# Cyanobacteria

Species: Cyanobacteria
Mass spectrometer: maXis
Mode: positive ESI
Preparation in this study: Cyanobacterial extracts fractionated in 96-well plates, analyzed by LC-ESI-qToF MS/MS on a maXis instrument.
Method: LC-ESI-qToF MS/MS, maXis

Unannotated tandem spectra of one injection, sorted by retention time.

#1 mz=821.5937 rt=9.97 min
<mz>158.9577 184.8907 226.9449 239.2411 268.2593 270.1465 410.4531 466.2110 475.2257 525.8245 563.8844 617.4672 694.8425 821.5966</mz>
<intensity>9 10 12 10 10 9 10 9 10 11 9 11 10 100</intensity>

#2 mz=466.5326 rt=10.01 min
<mz>128.9561 199.1244 212.1582 226.9462 226.9660 227.9516 236.0991 315.2315 332.8233 404.4671 419.1780 463.3209 463.3583 466.5340</mz>
<intensity>2 2 2 3 2 3 2 2 3 2 2 2 2 100</intensity>

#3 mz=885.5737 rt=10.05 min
<mz>226.9521 285.0781 301.1476 305.1071 362.9258 410.4707 413.2655 414.2693 494.5653 495.3008 495.5654 496.3059 497.3058 497.3511</mz>
<intensity>4 4 4 3 5 7 25 9 28 100 9 32 10 4</intensity>

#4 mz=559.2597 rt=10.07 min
<mz>171.1001 243.1770 277.1763 355.1076 356.1116 357.1024 444.1844 445.1864 445.2831 446.1869 447.1831 517.3502 557.3978 559.2615</mz>
<intensity>11 10 10 100 46 14 37 26 11 9 12 10 9 15</intensity>

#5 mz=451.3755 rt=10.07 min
<mz>188.9980 208.1391 244.9397 255.9805 271.2122 301.1339 302.1447 386.1953 388.4589 403.1061 413.2655 413.3430 449.4457 451.3739</mz>
<intensity>6 5 4 6 4 8 5 4 6 8 71 5 4 100</intensity>

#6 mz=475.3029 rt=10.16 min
<mz>135.1260 171.0623 200.9509 320.8660 393.3011 407.2078 413.0876 417.2574 444.2214 444.8004 473.2469 473.3253 473.3966 475.3005</mz>
<intensity>4 7 5 5 5 4 4 4 4 4 5 11 8 100</intensity>

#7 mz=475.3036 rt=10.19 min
<mz>123.1202 171.0642 181.0476 200.9496 240.8962 277.2534 311.0445 393.3008 394.3041 472.5131 473.3130 473.3435 473.5093 475.3040</mz>
<intensity>2 10 2 2 2 3 1 7 3 3 2 2 2 100</intensity>

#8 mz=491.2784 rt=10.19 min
<mz>145.0021 211.1276 216.1389 226.9530 295.0839 320.2115 326.8726 383.1445 413.8820 455.3007 467.1384 488.3267 488.8426 489.3367</mz>
<intensity>52 53 51 42 52 41 46 45 47 49 45 100 63 93</intensity>

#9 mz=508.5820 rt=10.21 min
<mz>90.9755 184.8888 226.9515 243.1066 256.3031 260.8887 306.8954 329.7031 341.3376 371.1582 439.1489 499.3611 505.4271 508.5822</mz>
<intensity>8 8 12 8 9 8 9 9 10 11 8 8 11 100</intensity>

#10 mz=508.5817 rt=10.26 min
<mz>154.1785 171.0635 226.9523 242.2808 254.8735 256.3040 284.8450 296.1454 306.8925 371.1574 413.2630 487.8039 504.8167 508.5757</mz>
<intensity>9 10 8 8 7 14 12 8 11 7 12 9 9 100</intensity>

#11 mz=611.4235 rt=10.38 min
<mz>115.1155 171.0872 226.9538 243.1758 306.8979 446.9058 472.9123 498.3131 577.3624 582.9175 609.0718 609.3940 609.4415 611.4222</mz>
<intensity>2 2 5 5 3 2 3 4 3 3 5 2 3 100</intensity>

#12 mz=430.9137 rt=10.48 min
<mz>100.9307 158.9635 184.8885 187.1423 226.9516 227.9539 311.2930 320.8679 377.2184 389.3262 412.3639 428.2990 428.7356 429.3113</mz>
<intensity>8 23 13 9 100 9 12 11 13 9 9 16 12 9</intensity>

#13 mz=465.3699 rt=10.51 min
<mz>158.9970 203.8636 208.0129 215.2587 226.9485 237.0105 239.1413 242.3060 311.1209 352.8021 375.1268 463.2229 463.3985 465.3684</mz>
<intensity>6 5 5 5 8 5 5 5 5 5 5 5 6 100</intensity>

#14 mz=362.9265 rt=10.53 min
<mz>90.9744 144.0735 144.9826 158.0125 158.9628 226.8316 226.9509 228.9977 252.8756 259.0238 277.1069 361.1333 361.2346 361.3578</mz>
<intensity>6 8 6 6 94 6 100 6 6 6 6 6 6 6</intensity>

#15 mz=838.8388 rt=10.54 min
<mz>158.9637 220.2417 226.9501 350.2470 362.9271 498.9087 534.8634 566.8906 568.8920 634.8699 635.8696 702.8721 756.7887 770.8403</mz>
<intensity>17 10 100 11 24 10 10 37 13 14 12 22 9 12</intensity>

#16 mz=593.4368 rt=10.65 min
<mz>138.0286 184.8922 198.0534 211.0578 252.8740 267.1188 295.1575 323.2187 379.2408 407.2768 467.3443 520.3611 591.2645 593.4385</mz>
<intensity>12 7 7 8 8 10 7 12 14 8 9 7 9 100</intensity>

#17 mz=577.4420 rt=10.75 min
<mz>107.9689 135.0617 158.9617 205.1192 226.9510 252.0834 304.2073 306.8974 439.1399 463.3014 551.5753 575.2700 575.4186 577.4444</mz>
<intensity>7 7 9 7 21 6 7 9 11 7 7 30 9 100</intensity>

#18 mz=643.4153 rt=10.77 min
<mz>226.9457 259.8194 493.2787 574.2936 577.4439 611.9203 612.4117 639.4179 640.4443 640.5289 640.9478 641.1821 641.4438 643.4108</mz>
<intensity>4 4 4 4 8 3 4 6 100 4 79 4 25 3</intensity>

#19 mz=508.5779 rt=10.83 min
<mz>107.0898 129.0342 155.0699 197.1188 256.3028 306.8920 385.2661 407.2088 439.1605 454.9905 491.5384 505.3238 506.4651 508.5776</mz>
<intensity>7 9 8 7 7 12 8 7 7 8 7 9 8 100</intensity>

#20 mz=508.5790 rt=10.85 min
<mz>226.9521 227.9576 270.3127 293.2328 307.6671 308.8880 343.1341 371.1672 439.1444 445.8210 505.3928 506.4122 506.5655 508.5822</mz>
<intensity>8 6 6 6 6 7 6 9 9 7 8 7 8 100</intensity>

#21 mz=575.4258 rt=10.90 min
<mz>158.9617 263.1256 371.1523 439.1622 440.1723 441.3044 442.8736 507.1295 572.4144 572.5716 573.2657 573.4001 573.4798 575.4272</mz>
<intensity>3 3 5 6 5 4 7 5 5 5 3 11 4 100</intensity>

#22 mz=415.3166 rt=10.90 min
<mz>121.1038 137.0959 149.0218 158.9649 177.0816 214.9675 289.1005 345.1608 365.6799 371.1571 372.1559 413.2104 413.2754 415.3184</mz>
<intensity>4 16 4 5 4 5 5 4 4 7 7 5 6 100</intensity>

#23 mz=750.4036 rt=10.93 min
<mz>222.1458 226.9467 301.8246 338.2093 363.9320 415.3212 511.8862 709.3787 710.3799 711.3763 712.3784 713.3861 746.8455 747.8498</mz>
<intensity>11 30 14 13 16 18 12 100 24 31 18 11 13 17</intensity>

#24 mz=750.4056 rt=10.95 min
<mz>185.1344 226.9494 362.9207 393.2808 430.9156 431.9251 447.9036 498.8986 709.3820 710.3821 711.3832 712.3809 747.8517 748.8607</mz>
<intensity>7 18 10 9 14 8 11 8 100 53 52 11 12 9</intensity>

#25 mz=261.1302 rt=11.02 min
<mz>173.9574 178.1267 180.9880 188.9876 190.9780 217.1171 222.8606 223.9969 233.1500 258.2819 259.0214 259.1530 259.2773 261.1306</mz>
<intensity>6 5 10 8 10 6 6 6 6 9 9 6 9 100</intensity>

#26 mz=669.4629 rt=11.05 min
<mz>158.9694 220.0558 226.9500 243.0656 283.2591 294.9486 311.2944 362.9269 430.9117 432.9297 498.8974 566.8925 666.9787 669.4644</mz>
<intensity>4 4 24 4 5 7 6 14 14 4 11 6 6 100</intensity>

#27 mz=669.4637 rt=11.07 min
<mz>130.9305 146.1157 158.9646 226.9518 283.2689 311.2871 313.2972 362.9240 370.8990 430.9102 658.4776 661.6678 662.7227 669.4637</mz>
<intensity>4 6 12 20 10 4 4 13 4 8 4 4 5 100</intensity>

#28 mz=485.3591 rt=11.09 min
<mz>158.9648 226.9476 271.3264 281.9310 441.2881 442.3038 452.2812 482.2637 482.3615 482.5236 482.5496 482.7903 483.5226 485.3572</mz>
<intensity>3 9 3 3 4 4 3 4 4 6 11 4 7 100</intensity>

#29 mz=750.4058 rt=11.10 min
<mz>226.9496 653.3157 693.3519 694.3483 695.3459 709.3781 710.3816 711.3769 711.4939 711.6294 712.3779 713.2449 713.3771 746.8496</mz>
<intensity>3 2 6 3 3 100 58 60 2 2 24 3 5 2</intensity>

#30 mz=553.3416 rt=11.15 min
<mz>139.1369 416.8755 441.2148 455.3030 497.2793 498.2835 499.2827 508.5486 515.2889 519.3752 520.3259 550.5432 550.6219 551.6230</mz>
<intensity>4 4 18 5 100 46 9 10 9 8 4 5 15 4</intensity>

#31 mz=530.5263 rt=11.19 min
<mz>158.9637 165.0455 166.0902 226.9514 268.2970 278.2309 281.1429 362.9376 410.1324 482.8013 527.3684 527.4155 528.5497 530.5251</mz>
<intensity>6 3 3 37 4 4 4 5 4 4 4 6 5 100</intensity>

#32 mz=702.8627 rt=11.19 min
<mz>158.9637 226.9498 345.1585 362.9229 401.2233 430.9137 431.9123 498.8987 566.8948 669.4699 669.9655 670.4719 699.4958 700.4516</mz>
<intensity>44 99 19 28 19 100 14 58 36 16 16 16 15 18</intensity>

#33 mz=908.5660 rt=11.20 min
<mz>158.9639 226.9501 294.9382 398.2309 399.2390 430.9078 469.3592 634.8719 702.8721 770.8427 844.6100 845.6040 904.5577 908.5656</mz>
<intensity>15 100 17 27 15 17 19 14 14 13 18 22 14 66</intensity>

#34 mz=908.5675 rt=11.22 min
<mz>158.9630 226.9504 317.2268 362.9240 430.9174 468.3571 494.5609 498.8997 508.3562 566.8741 702.8574 770.8470 844.6183 908.5654</mz>
<intensity>22 100 13 55 22 14 13 18 13 12 35 17 12 26</intensity>

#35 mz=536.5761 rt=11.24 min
<mz>157.0562 249.2760 270.3130 284.2943 299.9496 339.1864 453.7987 471.7949 494.5378 497.6547 502.8800 534.5626 534.7848 536.5748</mz>
<intensity>7 6 11 29 7 6 6 8 9 6 7 7 7 100</intensity>

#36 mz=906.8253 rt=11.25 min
<mz>158.9648 226.9497 227.9515 293.0930 294.9375 341.2933 362.9221 430.9135 498.9012 566.8843 634.8766 635.8618 768.0986 770.8451</mz>
<intensity>24 100 17 11 16 11 61 24 13 14 37 11 12 26</intensity>

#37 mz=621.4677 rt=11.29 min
<mz>282.3144 309.1697 340.3545 379.2438 379.9079 407.2831 488.7692 519.3698 547.3879 581.4852 603.4607 617.8782 619.4518 621.4722</mz>
<intensity>15 16 40 14 10 13 14 14 14 13 13 13 25 100</intensity>

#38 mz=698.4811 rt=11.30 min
<mz>226.9524 227.9553 235.1354 362.9252 430.9161 443.3817 498.9027 564.4757 566.8875 566.9701 634.8683 650.7836 695.4290 698.4898</mz>
<intensity>100 8 8 30 52 8 32 8 14 9 9 8 9 53</intensity>

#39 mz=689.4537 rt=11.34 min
<mz>138.0314 253.1100 313.1738 314.1761 337.2091 407.2760 603.4450 621.4686 622.4710 623.4678 643.4464 644.4539 686.4364 687.4072</mz>
<intensity>12 13 14 11 11 30 11 100 36 18 22 16 10 13</intensity>

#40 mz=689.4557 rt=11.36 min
<mz>198.0475 211.0571 226.9503 295.1567 362.9200 385.1797 408.2748 533.3774 621.4703 622.4697 623.4617 643.4495 685.4310 686.4431</mz>
<intensity>16 21 18 16 12 14 20 15 100 33 27 25 16 16</intensity>

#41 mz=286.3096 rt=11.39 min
<mz>148.9290 202.8646 216.9201 217.0813 218.9883 222.9016 233.9019 238.1944 284.2920 284.3257 286.3090</mz>
<intensity>7 5 6 5 5 6 5 7 4 31 100</intensity>

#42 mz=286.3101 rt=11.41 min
<mz>92.9487 111.9860 144.1026 158.9649 161.0440 215.8874 221.1440 228.1349 238.1521 268.2962 284.1814 284.2970 284.3262 286.3097</mz>
<intensity>8 9 7 6 8 8 8 10 9 6 8 13 14 100</intensity>

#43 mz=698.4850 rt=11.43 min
<mz>158.9656 226.9511 248.0553 331.2438 362.9306 430.9156 498.9007 566.8880 634.8730 691.7646 694.5728 696.0156 696.6476 698.4854</mz>
<intensity>3 19 2 2 5 19 6 9 2 2 3 2 2 100</intensity>

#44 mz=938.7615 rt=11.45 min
<mz>226.9505 294.9369 362.9266 375.2393 430.9158 433.3101 494.5589 533.0757 566.8860 634.8726 668.8604 702.8659 770.8589 800.4077</mz>
<intensity>100 12 29 10 26 11 14 10 13 23 11 26 13 9</intensity>

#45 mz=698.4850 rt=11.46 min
<mz>158.9660 205.0876 226.9520 227.9528 294.9422 362.9260 430.9160 431.9186 498.8997 566.8907 634.8669 670.4463 696.5080 698.4863</mz>
<intensity>4 2 18 4 5 13 20 3 5 14 6 2 3 100</intensity>

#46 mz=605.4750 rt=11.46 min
<mz>248.1116 265.9609 299.0610 307.2202 401.9453 508.5512 509.5507 511.9208 569.8571 574.3406 603.4145 603.4558 603.8978 605.4733</mz>
<intensity>9 10 9 9 10 13 9 11 9 9 40 38 9 100</intensity>

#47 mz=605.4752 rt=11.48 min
<mz>226.9535 243.8447 320.3315 336.9287 404.9107 430.9162 472.8994 508.5427 537.5726 564.9448 569.8603 603.4073 603.4573 605.4734</mz>
<intensity>2 1 1 1 1 2 2 3 1 1 2 6 11 100</intensity>

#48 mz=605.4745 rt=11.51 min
<mz>88.0701 158.9679 189.1212 226.9518 265.9649 336.9352 509.5472 514.8955 602.4435 602.5976 603.4091 603.4576 603.5264 605.4750</mz>
<intensity>1 1 1 2 2 2 2 1 1 1 4 14 2 100</intensity>

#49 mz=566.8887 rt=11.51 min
<mz>141.1316 158.9639 205.1128 212.9699 226.9516 282.3169 320.8588 362.9239 430.3028 430.9143 498.9070 533.3547 563.3521 564.6010</mz>
<intensity>8 32 7 7 100 11 7 81 8 48 8 14 8 12</intensity>

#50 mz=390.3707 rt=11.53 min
<mz>146.0945 146.1210 158.9606 184.8903 206.0865 223.1015 235.9555 252.8819 307.0706 310.0277 333.2682 360.7308 388.2604 390.3722</mz>
<intensity>5 7 6 5 6 6 7 6 5 6 7 7 6 100</intensity>

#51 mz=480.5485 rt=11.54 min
<mz>137.0812 158.9599 178.1159 243.9388 321.8589 343.1378 358.9980 432.3583 463.4942 477.3595 477.4871 478.3917 478.4969 480.5491</mz>
<intensity>8 8 11 8 9 9 10 9 8 9 14 9 11 100</intensity>

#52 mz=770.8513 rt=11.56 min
<mz>147.1207 148.1216 158.9643 226.9493 227.9548 263.1285 304.7241 362.9243 363.9268 430.9097 498.9001 500.9235 566.8872 634.8748</mz>
<intensity>10 8 29 100 9 11 7 26 8 31 37 9 29 23</intensity>

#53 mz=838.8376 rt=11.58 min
<mz>158.9622 226.9507 227.9519 242.9226 362.9246 430.9107 431.0708 498.8975 566.8887 568.8875 634.8696 702.8655 703.8723 770.8539</mz>
<intensity>11 100 12 10 21 23 10 15 68 11 28 24 11 11</intensity>

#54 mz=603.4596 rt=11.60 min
<mz>226.9507 227.9520 291.1921 292.2074 313.2737 347.2177 362.9253 371.1600 430.9106 498.8940 600.3588 601.5028 601.6155 603.4597</mz>
<intensity>2 1 1 1 1 1 1 1 1 1 1 1 1 100</intensity>

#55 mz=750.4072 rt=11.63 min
<mz>158.9642 160.9687 226.9512 430.9175 684.4380 693.3531 695.3580 709.3828 710.3875 711.3836 712.3890 713.3964 746.8566 748.5811</mz>
<intensity>5 4 5 5 5 5 6 100 39 45 13 5 9 4</intensity>

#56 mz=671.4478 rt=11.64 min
<mz>158.9707 166.0039 179.0657 226.9534 283.2603 292.2087 362.9289 420.8307 430.9172 603.4614 604.4642 605.4622 669.3538 669.4705</mz>
<intensity>11 7 6 12 11 6 6 10 6 100 39 11 6 22</intensity>

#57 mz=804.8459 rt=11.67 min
<mz>147.1257 158.9651 209.1199 211.0639 226.9507 227.9545 423.1855 498.9025 604.4475 634.8804 669.1849 682.4904 702.8882 802.5754</mz>
<intensity>10 35 8 9 100 9 8 16 11 13 9 9 15 11</intensity>

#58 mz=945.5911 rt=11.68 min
<mz>226.9500 307.1779 336.9260 362.9460 419.2408 420.2469 629.4003 643.4109 644.4212 683.4084 731.4370 743.4292 744.4272 945.5871</mz>
<intensity>26 25 14 16 32 21 27 39 20 15 14 36 19 100</intensity>

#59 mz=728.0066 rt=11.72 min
<mz>158.9620 226.9513 270.9897 350.2100 362.9239 379.0841 461.3663 491.8863 556.8613 685.4327 686.4402 687.4378 688.4493 728.0078</mz>
<intensity>29 31 15 16 14 18 14 14 14 100 56 35 22 48</intensity>

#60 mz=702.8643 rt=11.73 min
<mz>158.9658 175.1008 226.9511 227.9555 263.1365 362.9272 430.9152 431.9225 498.9057 566.8817 634.8748 668.2731 698.9871 699.4803</mz>
<intensity>37 7 82 8 8 15 100 12 32 22 11 8 14 10</intensity>

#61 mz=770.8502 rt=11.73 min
<mz>116.9914 138.8527 158.9629 226.9517 228.9588 294.9398 347.2892 362.9288 430.9155 498.9019 566.8884 634.8753 702.8595 767.5157</mz>
<intensity>7 7 46 100 8 11 7 11 37 34 52 24 20 8</intensity>

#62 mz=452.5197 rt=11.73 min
<mz>158.9635 219.9379 228.2731 232.9142 242.2846 260.0307 320.8751 362.9217 373.1603 385.1739 435.2671 436.4904 444.1634 452.5186</mz>
<intensity>8 8 9 9 9 9 9 7 8 11 7 9 9 100</intensity>

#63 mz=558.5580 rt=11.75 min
<mz>158.9629 218.9118 226.9528 403.1742 425.2159 442.4869 483.7506 510.5655 524.8549 554.8687 555.3422 555.8506 556.8563 558.5583</mz>
<intensity>16 12 24 17 13 14 14 14 13 12 26 12 15 100</intensity>

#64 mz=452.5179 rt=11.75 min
<mz>158.9644 228.2665 259.0159 354.8277 371.1559 373.7366 383.0889 384.1880 385.1745 386.1876 397.3458 403.4660 413.2981 452.5181</mz>
<intensity>11 10 8 8 7 8 9 9 16 14 7 8 7 100</intensity>

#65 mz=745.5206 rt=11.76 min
<mz>132.9902 158.9657 200.9504 226.9506 227.9569 251.1641 310.1494 479.2138 498.8927 517.3398 693.3475 709.3772 710.3782 745.5209</mz>
<intensity>9 19 15 16 15 13 11 9 11 14 11 100 11 28</intensity>

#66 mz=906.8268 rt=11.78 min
<mz>158.9655 191.1878 226.9512 294.9396 362.9291 388.8467 430.9115 498.9012 522.6013 566.8857 634.8718 702.8728 770.8597 772.8851</mz>
<intensity>25 10 100 27 38 10 27 26 10 18 33 27 23 10</intensity>

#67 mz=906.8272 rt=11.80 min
<mz>158.9641 195.8858 216.9207 226.9531 294.9382 362.9341 430.9150 498.9020 522.5941 566.8954 634.8738 702.8594 770.8598 771.8673</mz>
<intensity>35 13 15 100 24 31 46 28 15 13 21 24 26 14</intensity>

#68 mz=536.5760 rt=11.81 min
<mz>226.9577 227.9515 268.3042 270.3191 272.8080 284.2942 285.2929 300.2909 315.1501 424.2697 468.3605 471.7817 499.4497 536.5762</mz>
<intensity>10 10 7 8 7 17 7 7 7 8 7 8 8 100</intensity>

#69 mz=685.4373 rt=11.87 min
<mz>226.9536 685.4363</mz>
<intensity>1 100</intensity>

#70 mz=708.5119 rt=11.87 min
<mz>226.9486 439.2007 440.2121 495.2648 496.2684 551.3254 552.3273 553.3302 607.3909 608.3979 663.4510 664.4529 665.4526 708.5103</mz>
<intensity>13 27 14 100 29 62 16 8 17 11 52 31 13 60</intensity>

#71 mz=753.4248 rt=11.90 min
<mz>226.9467 566.9015 684.7100 685.4304 686.4336 687.4342 688.4438 695.3392 709.3729 710.3748 711.3762 712.3760 749.4910 753.4182</mz>
<intensity>6 6 5 100 40 16 6 5 25 14 19 12 7 11</intensity>

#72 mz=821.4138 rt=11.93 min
<mz>58.0132 158.9619 161.1046 162.1110 162.1263 216.9254 226.9501 226.9793 430.9075 685.4327 686.4322 686.5399 687.4367 702.9336</mz>
<intensity>6 9 12 5 8 5 11 5 7 100 54 6 16 5</intensity>

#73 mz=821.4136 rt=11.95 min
<mz>161.1071 226.9512 362.9213 432.9091 487.3523 498.8944 620.0692 634.8865 684.4097 685.4304 686.4404 687.4348 688.4456 819.5795</mz>
<intensity>8 13 7 4 4 5 4 4 4 100 42 13 8 4</intensity>

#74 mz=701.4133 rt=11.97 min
<mz>158.9650 226.9519 227.9511 294.9359 361.1402 362.9248 430.9135 431.9201 498.8970 566.8846 669.4687 698.4885 698.9867 701.4054</mz>
<intensity>50 100 12 14 11 35 100 15 24 22 13 12 19 74</intensity>

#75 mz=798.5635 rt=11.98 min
<mz>133.0760 136.1115 137.1089 158.9604 226.9524 388.8616 430.9271 466.3282 498.8995 498.9294 634.8845 685.4380 795.5738 796.5618</mz>
<intensity>15 100 23 11 45 13 17 10 14 17 10 11 10 9</intensity>

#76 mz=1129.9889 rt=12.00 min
<mz>226.9510 302.1407 362.9303 430.9164 446.8921 447.9060 466.5335 467.5346 468.5453 498.9032 566.8849 631.4937 649.5048 685.4326</mz>
<intensity>31 8 11 29 10 11 100 41 12 9 8 8 10 14</intensity>

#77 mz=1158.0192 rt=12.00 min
<mz>226.9524 362.9284 430.9323 494.5669 495.5699 496.5713 498.8970 500.4041 648.2578 685.4366 686.4518 792.3346 815.8135 1158.0176</mz>
<intensity>38 18 7 100 34 20 29 8 7 26 7 6 6 9</intensity>

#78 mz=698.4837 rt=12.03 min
<mz>158.9661 190.0961 224.9795 226.9510 264.1240 311.2638 362.9288 430.9148 465.1636 498.9043 566.8826 695.4877 696.6583 698.4840</mz>
<intensity>32 9 14 100 10 10 41 62 11 11 51 14 13 63</intensity>

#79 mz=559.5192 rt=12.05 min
<mz>179.0292 200.8676 226.9548 243.9430 254.2788 330.8866 420.8816 490.9526 491.0938 519.5091 525.3218 554.8658 557.4156 559.5153</mz>
<intensity>7 7 7 6 7 7 6 6 6 6 6 6 10 100</intensity>

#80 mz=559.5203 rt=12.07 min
<mz>158.9585 162.9447 185.1458 242.9214 284.9088 352.8959 366.8954 414.3442 510.7829 516.5151 556.5731 557.4101 557.4483 559.5138</mz>
<intensity>7 7 7 6 11 7 6 7 7 6 7 9 9 100</intensity>

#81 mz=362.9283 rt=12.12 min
<mz>90.9770 158.9638 159.9674 226.9506 227.9566 238.0805 263.1617 318.1765 340.9906 361.1942 361.2358</mz>
<intensity>7 71 6 100 7 5 5 5 6 6 5</intensity>

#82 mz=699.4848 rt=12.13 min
<mz>158.9657 226.9513 294.9420 307.1876 308.1893 362.9288 430.9172 498.9001 499.9086 518.3856 566.8865 633.5161 634.8821 699.4868</mz>
<intensity>28 84 49 66 19 34 100 29 12 14 27 13 18 43</intensity>

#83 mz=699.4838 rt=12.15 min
<mz>158.9644 226.9517 294.9442 307.1870 362.9258 430.9146 489.3114 498.9072 557.3928 566.8859 601.4241 633.5201 696.5177 699.4881</mz>
<intensity>34 100 10 17 36 62 6 13 6 26 5 8 5 21</intensity>

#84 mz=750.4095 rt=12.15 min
<mz>226.9559 362.9250 430.9198 474.9408 685.4333 686.4376 690.8207 709.3796 710.3916 711.3819 712.3832 713.3886 747.5714 747.8511</mz>
<intensity>9 13 11 14 28 11 9 100 31 54 20 13 9 13</intensity>

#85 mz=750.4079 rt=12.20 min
<mz>226.9500 233.2049 432.3970 465.2066 523.5912 685.4415 709.3793 710.3780 711.3785 712.3857 746.6688 746.8453 747.5617 747.8519</mz>
<intensity>34 11 11 13 11 19 100 44 51 32 13 22 12 16</intensity>

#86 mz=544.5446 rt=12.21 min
<mz>158.9639 226.9503 243.9497 284.1631 288.1521 500.5683 503.4307 515.9197 541.1195 541.2733 542.5535 542.6038 542.8253 544.5456</mz>
<intensity>43 98 52 52 48 45 47 47 68 44 90 48 46 100</intensity>

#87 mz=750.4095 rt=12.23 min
<mz>158.9653 226.9568 494.5551 685.4503 686.4505 693.3317 709.3813 709.4671 710.3821 711.3795 712.3804 713.3709 746.8527 747.8462</mz>
<intensity>10 10 11 12 11 10 100 12 36 56 31 12 10 11</intensity>

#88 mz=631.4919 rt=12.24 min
<mz>124.1461 129.9846 158.9635 226.9519 226.9958 294.9305 299.0216 308.6747 362.9262 430.9128 498.9066 566.8854 587.4164 631.4880</mz>
<intensity>7 8 42 86 7 11 8 8 49 41 33 9 8 100</intensity>

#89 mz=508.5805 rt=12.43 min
<mz>226.9545 235.1316 257.3083 270.3154 271.1548 284.2963 350.4346 369.0211 371.1622 439.1434 441.2904 493.5479 506.5636 508.5776</mz>
<intensity>12 8 10 9 9 13 10 8 11 9 9 11 12 100</intensity>

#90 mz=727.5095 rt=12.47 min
<mz>158.9639 173.0150 226.9495 226.9832 318.2390 320.8678 375.2517 508.4656 634.8583 685.4343 686.4362 687.4313 702.8713 727.5071</mz>
<intensity>4 4 16 4 4 4 4 5 3 100 65 11 4 9</intensity>

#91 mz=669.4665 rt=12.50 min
<mz>153.0537 158.9639 226.9511 227.9544 265.9651 311.2878 362.9259 430.9105 498.8950 566.8821 634.8813 666.7061 667.3852 667.5572</mz>
<intensity>11 44 100 12 15 14 40 47 18 12 11 12 12 13</intensity>
